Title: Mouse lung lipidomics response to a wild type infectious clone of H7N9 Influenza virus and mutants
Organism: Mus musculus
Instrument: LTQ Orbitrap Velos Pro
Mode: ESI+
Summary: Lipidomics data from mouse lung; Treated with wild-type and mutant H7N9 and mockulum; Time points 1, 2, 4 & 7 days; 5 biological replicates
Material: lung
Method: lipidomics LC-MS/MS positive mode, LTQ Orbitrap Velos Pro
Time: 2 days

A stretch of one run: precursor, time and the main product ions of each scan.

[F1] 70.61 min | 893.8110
[535.5925:301], [578.5734:837], [594.7063:735], [611.5208:409], [619.6251:343], [620.6766:929], [637.5547:343], [834.6373:440], [875.7770:1000], [876.9642:494]

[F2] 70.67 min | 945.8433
[577.6979:997], [578.6926:1000], [603.6473:477], [604.6616:547], [618.5944:221], [663.7372:255], [688.7675:278], [689.7301:477], [928.0181:661], [928.8763:365]

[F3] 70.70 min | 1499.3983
[341.0148:455], [354.9129:228], [356.0730:141], [429.1069:1000], [503.1414:287], [504.1820:369], [578.0050:132], [897.5530:130], [1345.2878:152], [1451.3123:159]

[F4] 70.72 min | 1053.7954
[281.0645:95], [355.1371:157], [545.5081:114], [907.9902:213], [968.3108:116], [994.0864:219], [1005.9656:111], [1018.2152:89], [1035.3271:722], [1036.1515:1000]

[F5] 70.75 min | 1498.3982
[324.9906:160], [326.2909:51], [341.2546:219], [355.1057:415], [415.1644:271], [429.1067:1000], [503.1702:195], [873.3306:55], [897.8241:51], [1259.5101:79]

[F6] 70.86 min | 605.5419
[247.2494:247], [248.2522:165], [265.2657:1000], [266.2477:658], [267.2699:231], [321.2882:162], [339.3060:142], [340.3115:175], [341.3227:138], [530.5803:218]

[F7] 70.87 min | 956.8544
[601.6346:59], [603.6205:54], [629.6958:60], [656.6597:147], [657.7706:176], [658.7346:110], [659.7866:112], [921.9630:83], [938.8632:117], [939.9658:1000]

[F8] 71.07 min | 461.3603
[99.0734:312], [113.0803:56], [141.0854:631], [148.9656:92], [155.0839:499], [289.1125:1000], [303.1339:795], [307.1756:351], [321.2191:352], [443.3940:204]

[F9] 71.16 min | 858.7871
[240.2536:98], [537.5829:737], [574.5901:77], [575.5732:123], [585.6753:137], [601.6213:1000], [602.6969:162], [603.7572:52], [840.8253:281], [841.8710:689]

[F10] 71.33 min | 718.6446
[183.9768:1000], [577.5374:637], [588.3110:143], [619.4883:160], [620.7190:135], [658.6575:207], [673.7994:115], [699.9812:260], [700.7396:901], [701.8038:166]

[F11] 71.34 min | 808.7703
[100.1116:146], [109.1004:44], [124.9995:42], [149.1510:36], [184.0722:1000], [238.2085:45], [262.2531:69], [264.2661:97], [543.0261:39], [743.8264:36]

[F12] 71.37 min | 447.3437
[85.1177:182], [99.0814:181], [141.0869:762], [148.9986:64], [289.1570:1000], [307.2125:343], [431.1024:49]

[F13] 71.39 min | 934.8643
[605.5994:607], [606.6016:867], [607.6630:360], [630.6273:254], [633.7603:1000], [634.6284:839], [635.6368:875], [650.5929:383], [916.8523:288], [917.9475:848]

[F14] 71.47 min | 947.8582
[580.6478:211], [604.6582:255], [619.2739:231], [663.6075:370], [665.6385:230], [691.5990:358], [884.9825:281], [887.8461:347], [930.0236:1000], [930.8804:642]

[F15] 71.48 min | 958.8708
[602.6058:150], [603.5861:168], [630.6300:180], [631.5951:210], [657.6320:93], [658.6621:336], [659.6479:401], [660.6525:171], [661.6332:202], [941.9362:1000]

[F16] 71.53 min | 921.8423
[583.6526:220], [593.4827:229], [605.6956:354], [606.6472:367], [619.6844:514], [620.5892:939], [621.7052:506], [622.6770:472], [903.9308:1000], [904.9001:703]

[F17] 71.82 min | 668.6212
[311.3420:76], [369.3146:395], [370.3202:1000], [371.3081:781], [587.5800:40], [605.6324:56], [608.4526:40], [623.6151:41], [650.6871:137], [651.6128:117]

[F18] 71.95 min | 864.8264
[537.5432:603], [563.6271:1000], [564.7203:278], [565.6412:683], [577.5718:668], [579.6160:149], [591.5969:853], [605.6304:129], [846.8623:143], [847.8845:478]

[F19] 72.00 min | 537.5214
[141.0662:52], [155.1395:76], [225.2050:149], [263.2567:70], [281.2162:469], [282.1593:116], [504.1698:344], [505.1782:40], [520.0156:1000], [521.0141:99]

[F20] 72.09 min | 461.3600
[85.1147:255], [99.0659:333], [141.0583:607], [148.9431:138], [155.0735:526], [289.0825:1000], [303.1101:753], [307.1369:424], [321.1456:280], [443.3252:188]

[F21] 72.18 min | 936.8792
[606.6466:466], [607.6226:657], [608.7224:609], [609.7366:352], [633.7109:482], [634.6752:740], [635.7634:1000], [636.6792:979], [637.6854:560], [920.0403:652]

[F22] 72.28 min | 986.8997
[601.6613:103], [602.5836:285], [603.5817:260], [685.7046:123], [686.7072:388], [687.7004:499], [688.7067:209], [689.7123:241], [951.9534:110], [969.9725:1000]

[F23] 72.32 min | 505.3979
[281.2473:125], [282.1658:98], [283.1717:169], [429.3748:127], [445.3692:117], [447.2364:179], [459.4704:104], [460.3290:120], [487.5461:1000], [488.5255:260]

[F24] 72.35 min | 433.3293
[85.1073:287], [127.0697:583], [141.0844:593], [148.9682:229], [275.0827:1000], [289.1015:893], [293.1388:292], [307.1422:231], [320.9321:306], [322.9923:183]

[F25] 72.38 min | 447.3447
[85.1035:186], [99.0667:147], [141.0436:705], [148.9761:63], [289.0948:1000], [307.1524:277]

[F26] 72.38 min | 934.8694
[604.5901:440], [605.5731:628], [606.6019:425], [607.6255:409], [632.6421:489], [633.6241:854], [634.6888:775], [635.6497:1000], [636.6396:318], [917.9286:450]

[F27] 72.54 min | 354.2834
[103.0690:1000], [175.0716:688], [337.2674:277]

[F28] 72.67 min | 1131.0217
[549.6793:97], [551.5847:131], [575.5608:415], [577.5677:781], [601.6700:121], [603.5969:292], [605.7868:80], [831.8577:641], [857.8926:1000], [1113.0708:195]

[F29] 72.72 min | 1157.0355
[575.6599:216], [577.5762:387], [601.6557:337], [603.5737:680], [855.8662:164], [857.8606:1000], [859.8734:118], [883.9502:649], [1139.2002:91], [1140.0953:136]

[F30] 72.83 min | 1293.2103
[1007.1636:112], [1039.6758:213], [1040.6683:152], [1041.8804:550], [1081.9563:209], [1144.8801:121], [1232.9268:240], [1233.6158:215], [1247.3636:158], [1275.3270:1000]

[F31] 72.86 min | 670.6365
[414.3094:189], [482.3946:94], [589.5423:104], [594.3926:111], [607.5397:161], [610.4420:155], [625.6902:110], [635.6067:134], [652.5931:1000], [653.6200:460]

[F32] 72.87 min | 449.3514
[85.1119:287], [99.1277:279], [141.0679:832], [142.1048:617], [289.1792:462], [290.1810:886], [291.1436:1000], [308.2087:357], [309.2048:347], [431.4201:584]

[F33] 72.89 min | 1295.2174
[975.0306:130], [1040.8146:195], [1041.9946:489], [1042.9010:604], [1043.8422:262], [1082.9618:265], [1235.5048:270], [1249.4282:153], [1276.6967:428], [1277.3990:1000]

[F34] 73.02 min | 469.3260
[213.1273:142], [329.1955:824], [409.3412:309], [423.3831:209], [424.4809:196], [427.4197:154], [433.5084:151], [450.5060:186], [451.4040:1000], [452.4877:588]

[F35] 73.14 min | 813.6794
[184.0236:1000], [184.7974:29], [628.6655:179], [753.0736:21], [753.8035:47], [755.8187:21], [777.8732:26], [795.1989:107], [795.8733:408], [796.9060:24]

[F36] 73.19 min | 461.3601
[85.1115:288], [99.1121:350], [141.0868:795], [149.0361:141], [155.1356:564], [289.2005:1000], [303.1350:957], [307.2054:510], [321.2050:386], [443.3848:294]

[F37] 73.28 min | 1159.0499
[577.6486:810], [579.5251:154], [601.7103:200], [603.5903:871], [605.6749:433], [857.9330:894], [859.9111:773], [886.0129:1000], [1141.1987:384], [1142.2218:297]

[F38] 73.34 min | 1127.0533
[329.3911:86], [481.5215:65], [1064.2972:117], [1067.0736:155], [1082.1318:86], [1091.2782:122], [1092.3444:76], [1108.3455:383], [1109.3185:549], [1110.2439:1000]

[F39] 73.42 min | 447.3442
[85.0839:176], [99.1047:139], [141.0746:691], [148.9796:69], [289.0964:1000], [307.1607:354]

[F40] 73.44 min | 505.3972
[282.9983:74], [417.3133:120], [445.3949:132], [447.3724:109], [460.4474:147], [469.3874:82], [486.5568:74], [487.4792:1000], [488.4320:193], [496.8674:75]

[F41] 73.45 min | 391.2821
[71.0998:111], [113.0765:316], [148.9689:960], [166.9499:208], [260.9960:201], [278.2293:25], [279.1229:1000], [279.8384:24], [289.0955:21], [373.3138:117]

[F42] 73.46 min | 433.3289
[127.0611:677], [141.0833:661], [148.9804:250], [275.1189:996], [289.1114:1000], [293.1399:337], [307.2146:243], [320.9506:307], [322.9428:191], [415.3958:175]

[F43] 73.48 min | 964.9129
[577.6541:310], [578.6191:726], [579.6022:700], [607.7245:159], [663.7202:407], [664.7247:545], [665.7271:698], [690.7777:691], [691.7405:1000], [947.9940:330]

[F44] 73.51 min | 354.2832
[103.0891:1000], [175.1010:718], [336.3973:71], [337.2484:301]

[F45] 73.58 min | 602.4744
[156.0854:222], [265.2754:119], [319.2566:158], [528.6608:110], [539.5629:88], [542.4480:158], [544.4630:110], [546.6465:115], [584.3881:1000], [585.4873:376]

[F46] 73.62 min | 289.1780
[106.0921:410], [107.0995:213], [191.1368:105], [205.1621:105], [227.2434:110], [228.2404:100], [229.0381:605], [231.1770:123], [271.1418:1000], [272.1978:333]

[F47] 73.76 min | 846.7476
[547.5309:426], [549.5516:587], [551.5228:45], [573.5688:777], [575.5890:1000], [601.5900:348], [603.6447:47], [811.9045:109], [828.7814:120], [829.8441:637]

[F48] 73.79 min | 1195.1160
[313.3130:44], [449.5428:42], [749.7305:78], [891.9197:43], [1028.0591:43], [1096.3458:49], [1135.3538:43], [1176.4014:178], [1177.2843:285], [1178.2576:1000]

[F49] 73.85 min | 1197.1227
[273.2247:56], [313.2877:43], [327.3932:42], [341.3405:47], [545.5564:45], [1098.2212:42], [1123.7476:52], [1178.2975:166], [1179.2563:722], [1180.2496:1000]

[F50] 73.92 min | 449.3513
[85.1103:221], [99.0854:202], [141.0669:642], [142.0859:605], [289.1437:351], [290.1473:811], [291.1082:1000], [308.1903:305], [309.1752:282], [431.4201:702]

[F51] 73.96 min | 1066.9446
[653.7546:75], [745.8301:91], [765.7336:57], [1004.3545:79], [1007.2312:109], [1011.1060:106], [1031.3160:61], [1048.2510:195], [1049.1520:1000], [1050.2028:256]

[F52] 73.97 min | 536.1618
[100.1117:104], [149.0441:684], [167.0545:164], [221.0828:119], [225.0416:96], [281.0498:747], [299.0603:1000], [344.9747:371], [359.0266:131], [415.0345:124]

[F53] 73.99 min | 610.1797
[149.0441:156], [221.0832:264], [239.0937:148], [281.0501:131], [285.0083:291], [299.0604:190], [355.0683:1000], [400.9831:122], [415.0349:93], [418.9933:66]

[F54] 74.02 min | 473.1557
[100.1120:29], [103.0750:57], [116.9675:207], [134.9784:37], [195.0350:1000], [237.0817:407], [361.1555:52], [417.2173:78]

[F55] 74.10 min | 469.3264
[329.1909:785], [395.2457:74], [409.3146:277], [411.3361:114], [423.4045:145], [424.3741:137], [433.4698:132], [450.4667:179], [451.4040:1000], [452.4511:371]

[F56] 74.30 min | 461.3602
[85.0977:255], [99.0906:291], [141.0468:676], [148.9613:125], [155.0712:519], [289.0824:1000], [303.0334:838], [307.1318:415], [321.1648:297], [443.2283:265]

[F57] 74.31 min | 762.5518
[100.1117:865], [184.0723:1000], [185.0761:34], [495.2632:75], [551.3252:137], [607.3884:104], [663.4494:26]

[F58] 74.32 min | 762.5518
[184.0676:200], [507.2579:24], [577.6121:41], [607.5177:91], [663.5323:1000], [664.5624:39], [727.9250:29], [744.0852:33], [744.7365:112], [745.8507:79]

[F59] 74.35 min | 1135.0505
[833.8329:596], [861.8964:1000], [889.9518:120], [1116.4502:45], [1117.3440:117], [1118.3000:30]

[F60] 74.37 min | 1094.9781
[571.5839:69], [773.8973:285], [799.9330:100], [822.0526:87], [1035.1027:97], [1035.9789:77], [1039.1473:128], [1076.2474:293], [1077.2239:1000], [1078.1727:636]

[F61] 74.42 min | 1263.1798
[421.3643:45], [599.6401:45], [611.6976:39], [693.7081:40], [749.9008:71], [953.9866:55], [1022.1215:55], [1028.2318:46], [1090.0106:61], [1246.0875:1000]

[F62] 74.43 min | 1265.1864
[668.6982:47], [682.8486:53], [1092.1980:60], [1166.3574:81], [1191.2360:60], [1205.1632:100], [1229.4308:44], [1246.6285:55], [1247.4156:258], [1248.3286:1000]

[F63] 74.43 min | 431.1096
[98.9838:1000], [100.1117:24], [208.9518:369], [210.9490:196], [316.9235:39], [318.9202:41], [320.9176:77], [343.0142:46], [361.0244:84]

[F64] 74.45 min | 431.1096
[208.8940:130], [210.9967:55], [237.0293:874], [318.9041:514], [320.9028:1000], [343.0786:265], [371.1371:69], [412.3206:83], [413.3059:247], [414.3239:95]

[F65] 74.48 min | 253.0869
[100.1117:64], [108.9261:467], [116.9675:46], [126.9365:118], [132.9623:139], [150.9728:40], [168.9831:1000], [195.0352:45], [211.0297:202], [235.1662:41]

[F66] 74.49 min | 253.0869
[123.1416:46], [168.9702:98], [193.0209:163], [195.0613:161], [197.1039:42], [207.2180:51], [211.0293:1000], [217.1844:155], [235.1524:622], [236.2053:35]

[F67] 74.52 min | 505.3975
[277.2166:72], [417.2096:102], [445.3265:139], [446.4099:73], [447.4078:220], [460.3231:67], [469.5503:185], [487.4956:1000], [488.3628:364], [496.9931:176]

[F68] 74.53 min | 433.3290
[85.0974:287], [127.0446:578], [141.0491:622], [148.9705:209], [275.0426:1000], [289.0957:955], [293.1335:307], [307.1343:207], [320.9085:292], [322.8828:239]

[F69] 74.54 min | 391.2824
[113.0911:316], [148.9748:949], [166.9849:256], [261.1415:202], [279.1485:1000], [373.3362:109], [374.3124:21]

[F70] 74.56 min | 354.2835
[103.0335:1000], [175.0523:683], [336.3726:71], [337.2236:295]

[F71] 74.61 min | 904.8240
[577.6530:53], [602.6812:30], [603.6401:561], [604.6296:207], [605.6243:1000], [606.6583:29], [607.6436:53], [631.6493:55], [887.1403:25], [887.8988:169]

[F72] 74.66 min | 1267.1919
[766.8774:279], [1151.4076:215], [1179.6517:454], [1205.3915:284], [1222.5979:689], [1230.3307:300], [1231.1803:219], [1248.5612:211], [1249.3810:669], [1250.3137:1000]

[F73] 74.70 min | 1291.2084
[1039.6707:116], [1204.7632:115], [1230.4298:172], [1232.3621:132], [1234.5709:129], [1235.6429:205], [1236.8489:110], [1248.3890:130], [1273.5641:372], [1274.4988:1000]

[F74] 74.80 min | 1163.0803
[861.8925:1000], [889.9205:861], [890.7186:23], [918.0350:45], [1145.2152:39]

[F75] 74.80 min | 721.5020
[100.1119:88], [162.9801:40], [184.0722:1000], [185.0758:107], [212.0526:44], [346.4268:39], [423.1889:38], [573.6177:42], [587.2654:42], [601.0648:43]

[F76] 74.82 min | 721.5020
[184.0614:224], [591.4454:168], [622.3781:152], [661.5193:712], [662.8290:154], [664.5573:181], [685.5645:150], [703.0118:168], [703.6169:1000], [704.6029:406]

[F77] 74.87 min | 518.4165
[420.4138:105], [445.2929:82], [459.3048:86], [461.4774:161], [473.5363:71], [474.4290:124], [483.4854:78], [500.5927:83], [501.5001:1000], [502.4886:238]

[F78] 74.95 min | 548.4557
[306.1956:156], [418.2675:187], [448.4516:189], [449.3450:558], [475.5070:172], [488.4839:214], [490.5091:163], [529.7607:203], [530.4992:1000], [531.3127:412]

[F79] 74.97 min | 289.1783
[106.0687:402], [205.1159:109], [228.2328:177], [229.0560:479], [231.2571:112], [243.2518:109], [247.2638:135], [261.3162:112], [271.1751:1000], [272.1838:229]

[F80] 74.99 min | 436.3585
[100.1061:480], [322.8294:34], [324.0740:25], [324.9207:33], [337.2769:30], [376.3323:35], [391.2434:1000], [417.5100:42], [418.3586:216], [419.3085:70]

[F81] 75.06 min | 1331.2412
[367.3765:63], [519.5194:59], [817.7450:76], [1022.1066:67], [1158.2339:141], [1176.3152:65], [1232.3131:79], [1312.5325:65], [1313.6110:225], [1314.3760:1000]

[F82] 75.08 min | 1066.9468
[537.5981:166], [603.7001:88], [793.9006:395], [899.9222:83], [1007.1599:100], [1009.1984:146], [1032.1864:94], [1048.3979:229], [1049.1816:697], [1050.1641:1000]

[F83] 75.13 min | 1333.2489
[341.3931:39], [587.6627:39], [688.7765:56], [956.0958:42], [1160.3004:56], [1191.3860:39], [1273.4183:54], [1314.5732:135], [1315.5719:248], [1316.3761:1000]

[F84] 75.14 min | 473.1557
[100.1119:21], [103.0753:48], [116.9676:179], [134.9778:33], [195.0350:1000], [237.0818:392], [361.1581:31], [417.2166:64]

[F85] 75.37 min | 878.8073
[576.6538:57], [577.6282:829], [578.6245:507], [579.6106:833], [580.6295:47], [603.6229:67], [604.6472:282], [605.6414:1000], [606.5142:53], [861.9257:199]

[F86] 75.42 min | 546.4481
[156.0373:23], [447.3265:1000], [448.3180:21], [465.4250:20], [486.3088:43], [488.5219:30], [528.2048:121], [529.4460:166]

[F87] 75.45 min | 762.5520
[100.1117:1000], [124.9992:49], [184.0723:1000], [185.0763:37], [439.2019:36], [495.2637:255], [551.3255:138], [607.3870:33]

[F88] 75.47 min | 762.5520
[184.0246:198], [577.5856:26], [607.4597:107], [663.5184:1000], [743.8258:23], [744.7953:76], [745.8053:31]

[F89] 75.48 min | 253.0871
[100.1116:60], [108.9260:448], [116.9675:45], [126.9365:122], [132.9622:151], [150.9727:44], [168.9831:1000], [195.0352:49], [211.0296:201], [235.1653:42]

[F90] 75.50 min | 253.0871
[123.0976:40], [168.9743:91], [193.0989:133], [195.0219:194], [207.2248:65], [209.8635:43], [211.0003:1000], [217.1385:141], [235.1575:605], [236.1151:56]

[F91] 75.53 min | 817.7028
[184.0273:1000], [185.0352:154], [186.0123:55], [632.6510:58], [687.7428:26], [757.8020:45], [781.9824:51], [798.8551:76], [799.8643:518], [800.9608:72]

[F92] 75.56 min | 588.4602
[142.0291:302], [447.4007:127], [525.3795:93], [528.3422:149], [530.4931:220], [532.1809:82], [552.6384:106], [569.8686:127], [570.5688:1000], [571.5471:391]

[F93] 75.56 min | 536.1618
[100.1117:130], [149.0441:578], [167.0545:138], [221.0832:121], [223.0626:107], [281.0499:720], [299.0605:1000], [344.9746:230], [359.0270:145], [415.0347:433]

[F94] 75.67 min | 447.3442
[85.1130:194], [99.1117:162], [141.0733:717], [148.9987:59], [289.0816:1000], [289.6943:27], [307.1700:332]

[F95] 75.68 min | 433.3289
[85.0878:330], [127.0381:552], [141.0807:634], [148.9627:199], [275.1115:934], [289.1098:1000], [293.1885:263], [307.1908:262], [320.9465:323], [322.9202:277]

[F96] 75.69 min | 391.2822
[113.0966:280], [148.9717:944], [166.9880:223], [261.0146:199], [279.1011:1000], [279.9222:24], [373.3282:125]

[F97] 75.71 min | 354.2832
[103.0422:1000], [175.0463:699], [337.2496:287]

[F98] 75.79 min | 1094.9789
[537.5732:200], [603.5896:140], [793.7428:115], [821.8644:296], [1034.6097:176], [1050.8993:193], [1052.1145:104], [1076.2719:454], [1077.3165:949], [1078.1625:1000]

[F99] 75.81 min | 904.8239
[577.6066:45], [602.6230:24], [603.6398:560], [604.6215:235], [605.6222:1000], [606.6187:42], [607.6177:52], [631.7324:56], [886.7252:29], [887.9097:192]

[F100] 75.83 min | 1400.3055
[781.8619:152], [881.0690:180], [979.7981:166], [1021.8779:221], [1342.6709:177], [1356.1584:150], [1364.7496:238], [1382.5732:1000], [1383.6246:466], [1384.4865:199]

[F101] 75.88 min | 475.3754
[155.1618:128], [237.0865:140], [289.1914:235], [303.1800:222], [307.2416:134], [317.1306:148], [363.1427:161], [419.2334:1000], [457.3912:580], [458.3661:152]

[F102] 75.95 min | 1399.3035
[618.3633:251], [1147.0406:966], [1316.0687:354], [1319.4858:216], [1327.8398:221], [1339.6995:286], [1342.8336:245], [1355.3796:832], [1381.6613:277], [1382.5874:1000]

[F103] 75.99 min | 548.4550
[306.2197:149], [418.3812:126], [448.3825:226], [449.4726:484], [488.1791:150], [503.3452:108], [512.5715:154], [529.6220:215], [530.4841:1000], [531.4425:498]

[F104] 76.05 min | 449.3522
[85.1066:327], [99.0792:206], [141.0898:736], [142.0775:725], [289.2161:410], [290.1566:929], [291.1302:1000], [308.1902:279], [309.2565:385], [431.3366:922]

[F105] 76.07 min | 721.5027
[184.1257:212], [551.5520:103], [578.5918:140], [647.5637:127], [661.5265:511], [663.5392:141], [685.7194:135], [702.9678:309], [703.7112:1000], [704.8627:236]

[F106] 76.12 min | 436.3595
[100.0955:621], [322.7909:36], [324.9596:30], [337.2841:33], [376.3558:26], [391.2432:1000], [401.3223:26], [417.3500:49], [418.3353:171], [419.3145:80]

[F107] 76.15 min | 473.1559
[100.1115:32], [103.0749:66], [116.9676:182], [195.0348:1000], [237.0815:352], [361.1544:45], [417.2176:82]

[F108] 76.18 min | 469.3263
[329.1601:1000], [330.0930:80], [409.3849:208], [411.2358:77], [423.3054:225], [424.3242:138], [433.4443:151], [450.4627:288], [451.3782:849], [452.4096:398]

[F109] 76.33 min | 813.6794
[184.0435:1000], [628.6715:181], [753.8608:40], [754.7659:33], [794.9547:68], [795.7948:372], [796.6538:40]

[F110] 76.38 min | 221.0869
[102.9519:21], [104.9676:52], [116.9676:35], [118.9832:483], [132.9986:32], [136.9937:13], [160.9259:11], [161.0298:374], [179.0403:111], [221.0867:1000]

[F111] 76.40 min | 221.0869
[151.1240:129], [161.1653:455], [163.1205:258], [165.1810:76], [175.1591:189], [177.1585:70], [179.2225:119], [193.1941:134], [203.1630:1000], [204.1450:66]

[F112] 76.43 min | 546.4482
[447.3651:1000], [448.2770:26], [510.4618:34], [528.3826:109], [529.4664:177]

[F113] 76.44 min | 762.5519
[100.1117:1000], [124.9993:21], [184.0723:834], [185.0760:33], [495.2634:76], [551.3253:148], [607.3882:110], [663.4507:32]

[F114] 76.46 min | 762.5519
[184.0434:187], [577.6178:29], [607.4369:108], [663.5371:1000], [664.5967:26], [743.7798:23], [744.7883:83], [745.7905:25]

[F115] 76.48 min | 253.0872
[100.1117:53], [108.9260:424], [116.9674:58], [126.9365:113], [132.9622:168], [150.9728:39], [168.9831:1000], [195.0349:58], [211.0297:190], [235.1660:31]

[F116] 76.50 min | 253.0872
[59.0819:110], [123.1155:36], [168.9655:66], [192.9385:136], [195.0047:250], [197.1297:47], [207.2123:67], [210.9352:1000], [217.1381:111], [235.1458:542]

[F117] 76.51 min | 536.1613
[100.1117:118], [149.0441:581], [167.0545:132], [221.0830:115], [281.0498:775], [299.0602:1000], [341.0163:107], [344.9746:248], [359.0264:163], [415.0346:496]

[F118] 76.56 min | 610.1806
[149.0441:146], [221.0830:249], [239.0935:132], [281.0497:129], [285.0081:293], [299.0600:206], [355.0679:1000], [400.9832:102], [415.0345:80], [418.9931:63]
